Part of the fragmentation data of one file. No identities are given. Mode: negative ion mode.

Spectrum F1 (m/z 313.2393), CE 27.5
|m/z|RelativeIntensity|
|:-:|:-:|
|313.2391|100|
|183.1387|42|
|129.0914|22|
|99.0806|20|
|295.2285|9|
|127.0758|4|
|277.2175|4|
|195.1385|4|
|58.0047|3|
|184.1417|2|
|59.0126|2|

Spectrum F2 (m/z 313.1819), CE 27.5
|m/z|RelativeIntensity|
|:-:|:-:|
|121.0288|100|
|313.1815|16|
|189.1283|7|
|225.0558|6|
|205.0870|6|
|181.0656|4|
|122.0318|4|
|191.0710|2|

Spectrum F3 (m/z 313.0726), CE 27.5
|m/z|RelativeIntensity|
|:-:|:-:|
|121.0287|100|
|313.0730|20|
|225.0559|7|
|181.0655|5|
|122.0317|3|
|242.0221|3|
|241.0144|2|
|270.0177|2|
|189.1280|2|

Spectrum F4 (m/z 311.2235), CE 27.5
|m/z|RelativeIntensity|
|:-:|:-:|
|311.2234|100|
|171.1022|36|
|293.2129|28|
|139.1123|16|
|113.0963|4|
|185.1178|3|
|211.1338|3|
|201.1132|3|
|125.0967|2|
|294.2160|2|
|69.9703|2|
|121.1013|2|
|127.1120|2|
|59.0125|2|
|275.2021|2|
|57.0334|1|
|155.1071|1|
|172.1056|1|
|249.2231|1|
|99.0806|1|
|137.0964|1|
|167.1076|1|

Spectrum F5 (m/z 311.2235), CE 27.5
|m/z|RelativeIntensity|
|:-:|:-:|
|293.2130|100|
|183.0118|80|
|185.1178|28|
|125.0964|11|
|294.2165|10|
|184.0178|7|
|197.1178|7|
|59.0125|5|
|149.0964|5|
|311.2252|5|
|57.0332|4|
|149.0601|4|
|97.0652|3|
|141.1280|3|

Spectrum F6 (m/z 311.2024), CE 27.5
|m/z|RelativeIntensity|
|:-:|:-:|
|149.0966|100|
|311.2017|58|
|150.1000|5|
|183.0117|4|
|133.0651|2|
|59.0126|2|

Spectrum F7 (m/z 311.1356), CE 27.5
|m/z|RelativeIntensity|
|:-:|:-:|
|59.0127|100|
|251.1143|27|
|101.0235|9|
|161.0450|8|
|71.0127|8|
|85.0288|3|
|192.0813|3|
|252.1165|3|
|73.0284|2|
|149.0607|2|
|179.9914|2|
|93.1294|2|

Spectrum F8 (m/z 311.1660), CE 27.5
|m/z|RelativeIntensity|
|:-:|:-:|
|311.1659|100|
|109.0286|15|
|107.0494|5|
|151.0395|5|
|81.0335|4|
|123.0443|4|
|149.0601|4|
|59.0127|4|
|65.0385|2|
|105.0702|2|
|293.2134|2|
|165.0553|2|
|249.1647|2|
|143.0859|1|
|267.1746|1|
|121.0649|1|
|161.0966|1|
|95.0494|1|
|171.1025|1|
|157.0867|1|
|97.0288|1|
|108.0207|1|

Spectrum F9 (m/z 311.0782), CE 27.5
|m/z|RelativeIntensity|
|:-:|:-:|
|165.0400|100|
|75.0077|35|
|119.0495|26|
|163.0396|25|
|59.0126|10|
|89.0233|7|
|129.0187|6|
|71.0128|6|
|149.0449|5|
|101.0235|4|
|87.0076|4|
|99.0078|4|
|105.0183|3|
|55.0176|2|
|147.0292|2|
|193.0504|2|

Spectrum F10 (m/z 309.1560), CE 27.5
|m/z|RelativeIntensity|
|:-:|:-:|
|59.0126|100|
|249.1347|6|
|101.0235|2|
|71.0128|2|
|134.0364|2|

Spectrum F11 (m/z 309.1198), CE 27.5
|m/z|RelativeIntensity|
|:-:|:-:|
|87.0441|100|
|59.0126|90|
|249.0987|10|
|69.8824|5|
|309.1193|4|
|161.0450|3|
|69.8865|3|

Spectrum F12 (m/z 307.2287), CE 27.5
|m/z|RelativeIntensity|
|:-:|:-:|
|307.2285|100|
|59.0126|2|
|70.8798|1|
|71.0127|1|
|96.9590|1|
|161.0441|1|
|122.1224|1|

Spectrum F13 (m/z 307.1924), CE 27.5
|m/z|RelativeIntensity|
|:-:|:-:|
|289.1815|100|
|307.1926|74|
|113.0600|53|
|95.0493|41|
|59.0127|35|
|209.1187|19|
|109.0650|18|
|211.1337|15|
|71.0127|12|
|193.1234|12|
|233.1551|12|
|161.0453|12|
|79.9563|11|
|111.0443|11|
|83.0492|10|
|245.1921|9|
|195.1388|8|
|149.0968|8|
|71.0491|8|
|290.1852|7|
|81.0336|7|
|151.1120|7|

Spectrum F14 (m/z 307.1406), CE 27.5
|m/z|RelativeIntensity|
|:-:|:-:|
|307.1417|100|
|59.0127|40|
|71.0127|22|
|89.0233|17|
|101.0234|14|
|145.0864|12|
|135.0444|12|
|179.0346|11|
|219.1062|8|
|113.0237|7|
|127.0754|5|
|85.0285|5|
|119.0341|5|
|119.0169|3|
|87.0079|3|
|99.0808|2|
|72.9921|2|
|73.0285|2|
|95.0130|2|
|83.0126|1|
|57.0336|1|
|55.0177|1|

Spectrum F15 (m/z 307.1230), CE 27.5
|m/z|RelativeIntensity|
|:-:|:-:|
|291.0916|100|
|223.0284|51|
|292.0929|10|
|159.0841|7|
|74.9896|6|
|307.1235|5|
|224.0285|4|
|91.0211|3|
|209.0123|3|
|149.0091|3|
|93.0004|2|
|161.0634|2|
|289.0758|2|

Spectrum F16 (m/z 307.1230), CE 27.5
|m/z|RelativeIntensity|
|:-:|:-:|
|291.0917|100|
|223.0284|51|
|292.0930|10|
|159.0842|7|
|307.1237|5|
|74.9896|4|
|224.0287|4|
|93.0005|3|
|91.0211|3|
|149.0088|3|
|161.0635|2|
|209.0129|2|
|289.0757|2|

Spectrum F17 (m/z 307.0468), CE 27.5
|m/z|RelativeIntensity|
|:-:|:-:|
|69.0334|100|
|185.0089|45|
|99.0078|24|
|97.0285|20|
|141.0187|9|
|135.0446|7|
|307.0475|7|
|121.0287|5|
|55.0177|4|
|179.0350|3|
|95.0128|3|
|72.9920|2|

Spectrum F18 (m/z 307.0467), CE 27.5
|m/z|RelativeIntensity|
|:-:|:-:|
|69.0334|100|
|185.0088|39|
|99.0077|27|
|97.0285|22|
|59.0126|14|
|145.0864|14|
|141.0186|7|
|307.0464|6|
|121.0288|5|
|71.0127|5|
|55.0177|5|
|99.0806|5|
|89.0234|4|
|101.0232|3|
|135.0444|3|
|95.0129|3|
|179.0341|2|
|85.0285|2|

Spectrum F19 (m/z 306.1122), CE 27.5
|m/z|RelativeIntensity|
|:-:|:-:|
|78.9580|100|
|96.9687|84|
|306.1116|49|
|233.0952|10|
|207.0431|9|
|279.1007|9|
|221.0584|5|
|149.0006|4|
|69.8799|4|
|204.0433|3|

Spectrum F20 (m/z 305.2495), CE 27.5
|m/z|RelativeIntensity|
|:-:|:-:|
|305.2494|100|
|71.5899|3|
|59.0124|2|
|199.3340|2|

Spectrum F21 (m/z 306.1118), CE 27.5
|m/z|RelativeIntensity|
|:-:|:-:|
|78.9579|100|
|96.9686|85|
|306.1115|53|
|279.1009|10|
|233.0950|10|
|207.0422|9|
|149.0002|7|
|204.0428|4|
|221.0581|4|
|274.0850|2|

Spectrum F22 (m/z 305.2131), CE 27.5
|m/z|RelativeIntensity|
|:-:|:-:|
|305.2129|100|
|151.1122|15|
|191.1438|12|
|59.0127|7|
|168.1394|3|
|169.1424|2|
|58.0286|2|
|135.0808|2|
|141.0157|2|
|57.0333|1|
|235.1343|1|
|287.1654|1|
|60.9918|1|
|133.1016|1|
|64.9721|1|
|71.0490|1|
|61.9875|1|
|95.0499|1|
|119.0493|1|
|176.7812|1|

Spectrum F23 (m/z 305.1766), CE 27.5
|m/z|RelativeIntensity|
|:-:|:-:|
|305.1766|100|
|287.1660|87|
|71.0491|43|
|95.0493|20|
|109.0651|16|
|189.1282|15|
|249.1500|15|
|165.0916|11|
|243.1757|11|
|59.0127|11|
|205.1598|10|
|233.1184|9|
|288.1689|8|
|121.0652|7|
|161.0606|4|
|81.0335|4|
|147.0811|4|
|107.0493|3|
|106.0415|3|
|135.0811|3|
|141.0159|3|
|261.1872|3|

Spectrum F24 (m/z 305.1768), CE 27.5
|m/z|RelativeIntensity|
|:-:|:-:|
|167.1074|100|
|59.0127|31|
|137.0601|18|
|155.0709|14|
|99.0806|11|
|93.0702|11|
|141.0164|10|
|69.0335|7|
|65.0385|6|
|305.1779|5|
|168.1115|5|
|57.0333|4|

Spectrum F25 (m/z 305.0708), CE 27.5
|m/z|RelativeIntensity|
|:-:|:-:|
|96.9591|100|
|305.0707|53|
|59.0126|53|
|225.1132|26|

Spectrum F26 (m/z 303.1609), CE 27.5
|m/z|RelativeIntensity|
|:-:|:-:|
|165.0916|100|
|121.1015|93|
|155.0711|22|
|137.0603|12|
|59.0125|10|
|93.0698|10|
|122.1046|4|
|166.0960|3|
|85.0283|3|

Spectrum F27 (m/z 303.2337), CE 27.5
|m/z|RelativeIntensity|
|:-:|:-:|
|303.2337|100|

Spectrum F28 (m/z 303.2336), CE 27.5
|m/z|RelativeIntensity|
|:-:|:-:|
|303.2337|100|
|99.0443|2|

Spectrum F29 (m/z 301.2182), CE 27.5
|m/z|RelativeIntensity|
|:-:|:-:|
|301.2180|100|
|99.0442|2|
|111.0441|1|
|70.9009|1|
|70.9043|1|
|145.0289|1|
|217.0737|1|

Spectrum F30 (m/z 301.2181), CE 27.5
|m/z|RelativeIntensity|
|:-:|:-:|
|301.2178|100|
|99.0442|2|
|111.0444|1|
|146.0322|1|
|145.0289|1|
|147.0347|1|
|151.0030|1|

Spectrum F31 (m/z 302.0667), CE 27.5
|m/z|RelativeIntensity|
|:-:|:-:|
|59.0127|100|
|147.0353|86|
|146.0325|65|
|86.0392|56|
|164.9729|52|
|148.0371|50|

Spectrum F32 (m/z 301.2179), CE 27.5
|m/z|RelativeIntensity|
|:-:|:-:|
|301.2179|100|
|99.0441|4|
|111.0442|1|
|59.0126|1|
|146.0320|1|

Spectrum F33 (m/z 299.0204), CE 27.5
|m/z|RelativeIntensity|
|:-:|:-:|
|299.0207|100|
|271.0253|73|
|145.0289|57|
|199.0399|15|
|284.0332|13|
|117.0337|11|
|133.0289|9|
|171.0446|7|
|243.0301|7|
|227.0348|6|
|215.0355|6|
|272.0288|5|
|63.0227|5|
|201.0196|5|
|256.0376|4|
|175.0398|4|
|119.0494|4|
|187.0396|4|
|107.0129|4|
|143.0498|3|
|109.0287|3|
|121.0288|3|

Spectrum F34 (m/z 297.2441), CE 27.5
|m/z|RelativeIntensity|
|:-:|:-:|
|297.2441|100|
|279.2336|14|
|169.1229|8|
|59.0126|2|
|183.1388|1|
|280.2375|1|
|295.2276|1|
|145.0287|1|
|261.2238|1|
|117.0334|1|
|170.1271|1|
|71.0127|1|
|127.1123|1|
|183.0113|1|

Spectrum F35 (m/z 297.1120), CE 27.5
|m/z|RelativeIntensity|
|:-:|:-:|
|59.0127|100|
|78.9581|10|
|101.0237|10|
|145.0291|9|
|96.9591|8|
|117.0343|8|
|253.0859|7|
|71.0126|7|
|133.0292|7|
|135.0445|7|
|109.0282|6|
|225.9907|6|
|89.0236|6|
|61.9870|6|
|96.9685|6|
|121.0291|5|
|213.1635|5|
|274.1852|5|
|119.0503|5|
|245.0170|5|
|123.9327|5|
|129.8500|5|

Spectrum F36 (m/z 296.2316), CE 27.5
|m/z|RelativeIntensity|
|:-:|:-:|
|296.2318|100|
|278.2213|18|
|196.1424|15|
|59.0126|11|
|145.0289|7|
|195.1390|7|
|71.0127|3|
|89.0233|3|
|117.0338|3|
|119.0495|3|
|69.9461|2|
|121.0289|2|
|162.0317|2|
|184.1419|2|
|101.0235|2|
|163.0397|2|
|113.0963|2|
|237.0975|2|
|119.0342|1|
|161.0446|1|
|279.2263|1|
|85.0284|1|

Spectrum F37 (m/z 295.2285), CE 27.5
|m/z|RelativeIntensity|
|:-:|:-:|
|295.2283|100|
|277.2178|41|
|209.1547|25|
|59.0126|22|
|223.1705|12|
|278.2209|3|
|71.0129|2|
|235.0842|2|
|265.2182|2|
|161.0444|2|
|101.0236|2|
|210.1577|2|
|253.1812|2|
|113.0236|2|
|73.0284|1|
|85.0284|1|
|99.0444|1|

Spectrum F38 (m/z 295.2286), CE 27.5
|m/z|RelativeIntensity|
|:-:|:-:|
|295.2286|100|
|195.1390|23|
|277.2179|22|
|59.0127|14|
|69.9762|5|
|278.2209|3|
|183.1389|2|
|113.0964|2|
|235.0827|2|
|161.0455|2|
|101.0233|1|
|181.1226|1|
|57.0333|1|
|196.1438|1|
|71.0127|1|
|73.0281|1|
|97.0649|1|

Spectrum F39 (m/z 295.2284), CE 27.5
|m/z|RelativeIntensity|
|:-:|:-:|
|295.2286|100|
|157.0865|68|
|277.2178|57|
|59.0127|17|
|278.2216|5|
|113.0963|3|
|71.0127|3|
|158.0897|3|
|101.0234|2|
|111.0805|2|
|235.0828|1|

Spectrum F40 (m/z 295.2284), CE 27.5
|m/z|RelativeIntensity|
|:-:|:-:|
|277.1815|100|
|295.2280|57|
|277.2169|20|
|171.1022|14|
|278.1847|8|
|59.0126|6|
|170.0580|6|
|251.2025|5|

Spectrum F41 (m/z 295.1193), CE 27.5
|m/z|RelativeIntensity|
|:-:|:-:|
|251.1291|100|
|189.1281|97|
|295.1193|85|
|113.0600|27|
|95.0492|25|
|111.0443|19|
|59.0126|17|
|149.0966|11|
|207.1389|10|
|171.1176|9|
|121.0653|8|
|57.0333|8|
|165.0915|8|
|85.0283|8|
|139.0756|7|
|252.1327|7|
|83.0491|6|
|115.0390|6|
|123.0803|6|
|109.0649|5|
|137.0600|5|
|109.0285|4|

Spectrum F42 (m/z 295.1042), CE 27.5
|m/z|RelativeIntensity|
|:-:|:-:|
|59.0127|100|
|295.1042|86|
|71.0127|48|
|89.0234|48|
|101.0235|31|
|119.0342|22|
|113.0236|16|
|85.0284|10|
|72.9920|4|
|95.0128|4|
|83.0128|3|
|58.0047|3|
|179.0562|3|
|143.0338|2|
|87.0077|2|

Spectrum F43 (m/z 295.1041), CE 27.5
|m/z|RelativeIntensity|
|:-:|:-:|
|295.1040|100|
|59.0126|70|
|89.0234|42|
|71.0127|39|
|101.0234|24|
|119.0340|19|
|113.0236|15|
|85.0284|7|
|69.9559|4|
|95.0128|3|
|87.0077|3|
|116.0708|2|
|57.0332|2|
|72.9920|2|
|161.0448|2|
|115.0393|2|
|179.0552|2|
|83.0127|2|
|115.0028|2|
|133.0497|2|
|58.0048|2|
|143.0344|2|

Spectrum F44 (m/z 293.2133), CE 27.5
|m/z|RelativeIntensity|
|:-:|:-:|
|293.2132|100|
|236.1057|3|
|221.1554|3|
|191.1802|3|
|139.1121|3|
|247.2065|3|
|59.0126|2|
|220.1467|2|
|153.1281|2|
|71.0127|1|
|275.2026|1|
|72.9921|1|
|101.0234|1|
|69.0334|1|
|83.0492|1|
|89.0236|1|
|193.1595|1|
|171.1025|1|
|224.1419|1|
|57.0336|1|
|85.0284|1|
|96.9591|1|

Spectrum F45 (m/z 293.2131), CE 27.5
|m/z|RelativeIntensity|
|:-:|:-:|
|293.2129|100|
|197.1181|28|
|275.2021|18|
|59.0127|9|
|221.1550|6|
|250.2175|4|
|236.1057|4|
|222.1870|4|
|71.0126|4|
|89.0232|3|
|220.1467|3|
|151.1123|2|
|198.1218|2|
|193.1594|2|
|57.0333|1|
|85.0284|1|
|169.1229|1|
|249.2227|1|
|249.1872|1|
|161.0455|1|
|69.0334|1|
|192.1151|1|

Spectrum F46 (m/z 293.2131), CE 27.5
|m/z|RelativeIntensity|
|:-:|:-:|
|293.2129|100|
|113.0964|20|
|59.0126|5|
|57.0334|5|
|195.1387|3|
|221.1545|3|
|167.1072|2|
|236.1056|2|
|249.2231|2|
|139.1123|2|
|179.1073|2|
|220.1469|2|
|71.0128|1|
|177.1284|1|
|89.0236|1|
|97.0649|1|
|109.0650|1|
|149.0964|1|
|275.2007|1|
|233.1035|1|
|85.0648|1|
|114.0998|1|

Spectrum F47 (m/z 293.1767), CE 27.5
|m/z|RelativeIntensity|
|:-:|:-:|
|221.1547|100|
|236.1056|71|
|220.1470|47|
|293.1768|12|
|71.0127|8|
|192.1153|7|
|205.1234|6|
|222.1582|5|
|177.0917|4|
|237.1092|4|

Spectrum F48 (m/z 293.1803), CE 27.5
|m/z|RelativeIntensity|
|:-:|:-:|
|96.9592|100|
|293.1803|76|
|59.0126|2|
|221.1549|2|

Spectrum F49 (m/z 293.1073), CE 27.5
|m/z|RelativeIntensity|
|:-:|:-:|
|96.9591|100|
|293.1072|31|
|249.1167|3|
|113.0963|3|

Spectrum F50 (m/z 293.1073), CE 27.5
|m/z|RelativeIntensity|
|:-:|:-:|
|96.9591|100|
|293.1071|28|
|113.0963|3|
|249.1166|2|

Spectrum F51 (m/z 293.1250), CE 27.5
|m/z|RelativeIntensity|
|:-:|:-:|
|293.1249|100|
|131.0707|56|
|59.0127|28|
|89.0234|19|
|71.0127|15|
|101.0235|14|
|85.0648|11|
|119.0342|7|
|113.0235|6|
|113.0599|5|
|85.0283|4|
|58.0048|2|
|132.0739|2|
|115.0756|1|
|83.0129|1|
|173.0810|1|
|72.9919|1|
|87.0078|1|

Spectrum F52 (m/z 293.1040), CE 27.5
|m/z|RelativeIntensity|
|:-:|:-:|
|293.1041|100|
|175.0397|68|
|133.0289|67|
|160.0161|61|
|278.0802|46|
|134.0369|35|
|193.0504|18|
|149.0602|17|
|177.0191|17|
|132.0210|12|
|234.0897|9|
|78.9580|9|
|147.0445|9|
|105.0338|8|
|178.0270|8|
|137.0239|8|
|175.0751|7|
|148.0526|5|
|161.0601|5|
|160.0522|5|
|159.0451|5|
|151.0397|4|

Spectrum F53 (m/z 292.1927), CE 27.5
|m/z|RelativeIntensity|
|:-:|:-:|
|156.1389|100|
|59.0126|7|
|200.1290|7|
|221.1547|6|
|157.1421|5|
|236.1049|4|
|220.1464|4|

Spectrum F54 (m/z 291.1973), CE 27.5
|m/z|RelativeIntensity|
|:-:|:-:|
|291.1972|100|
|73.0283|53|

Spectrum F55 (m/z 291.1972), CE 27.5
|m/z|RelativeIntensity|
|:-:|:-:|
|291.1972|100|
|121.1015|15|
|185.1180|15|
|125.0964|7|
|197.1182|4|
|97.0648|2|
|141.1279|1|
|211.1334|1|
|273.1872|1|
|57.0333|1|
|209.1179|1|
|247.1345|1|
|93.0698|1|
|186.1215|1|
|147.0809|1|
|223.1341|1|
|95.0490|1|
|123.0809|1|
|247.2076|1|

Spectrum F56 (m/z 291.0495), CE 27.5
|m/z|RelativeIntensity|
|:-:|:-:|
|78.9579|100|
|110.9844|94|
|96.9686|2|

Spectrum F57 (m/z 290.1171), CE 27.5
|m/z|RelativeIntensity|
|:-:|:-:|
|290.1169|100|
|78.9580|93|
|96.9687|79|

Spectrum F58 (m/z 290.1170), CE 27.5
|m/z|RelativeIntensity|
|:-:|:-:|
|78.9580|100|
|96.9687|78|
|290.1170|74|

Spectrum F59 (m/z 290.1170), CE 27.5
|m/z|RelativeIntensity|
|:-:|:-:|
|78.9580|100|
|96.9687|73|
|290.1169|64|

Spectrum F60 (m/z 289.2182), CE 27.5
|m/z|RelativeIntensity|
|:-:|:-:|
|289.2180|100|
|127.0757|33|
|59.0127|15|
|183.1388|15|
|85.0284|2|
|121.0652|2|
|128.0791|1|
|165.1287|1|
|97.0648|1|
|59.9841|1|
|181.1227|1|
|184.1423|1|

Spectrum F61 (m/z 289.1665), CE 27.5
|m/z|RelativeIntensity|
|:-:|:-:|
|59.0127|100|
|85.0285|77|
|289.1666|72|
|179.0346|39|
|135.0446|37|
|161.0239|10|
|57.0334|9|
|83.0493|5|
|111.0444|5|
|84.0207|5|
|133.0288|4|
|134.0367|3|
|83.0129|3|
|109.0648|2|
|180.0379|2|
|71.0128|2|
|137.0240|2|
|129.0916|2|
|271.1564|2|

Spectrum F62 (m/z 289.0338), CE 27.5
|m/z|RelativeIntensity|
|:-:|:-:|
|191.0558|100|
|78.9580|37|
|110.9844|26|
|96.9687|6|
|85.0282|4|
|192.0599|4|
|93.0336|2|
|289.0335|2|
|87.0077|2|

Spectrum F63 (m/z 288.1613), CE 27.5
|m/z|RelativeIntensity|
|:-:|:-:|
|288.1613|100|
|136.0398|36|
|134.0241|35|
|135.0322|8|
|176.0348|4|
|109.0286|4|
|108.0446|4|
|137.0239|2|
|59.0126|2|
|93.0337|1|
|149.0475|1|
|137.0435|1|
|148.0402|1|
|81.0336|1|

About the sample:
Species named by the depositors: Solidago canadensis
Mass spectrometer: Q Exactive
Study: Reference metabolome of Solidago canadensis, several tissues, redundant spectra removed
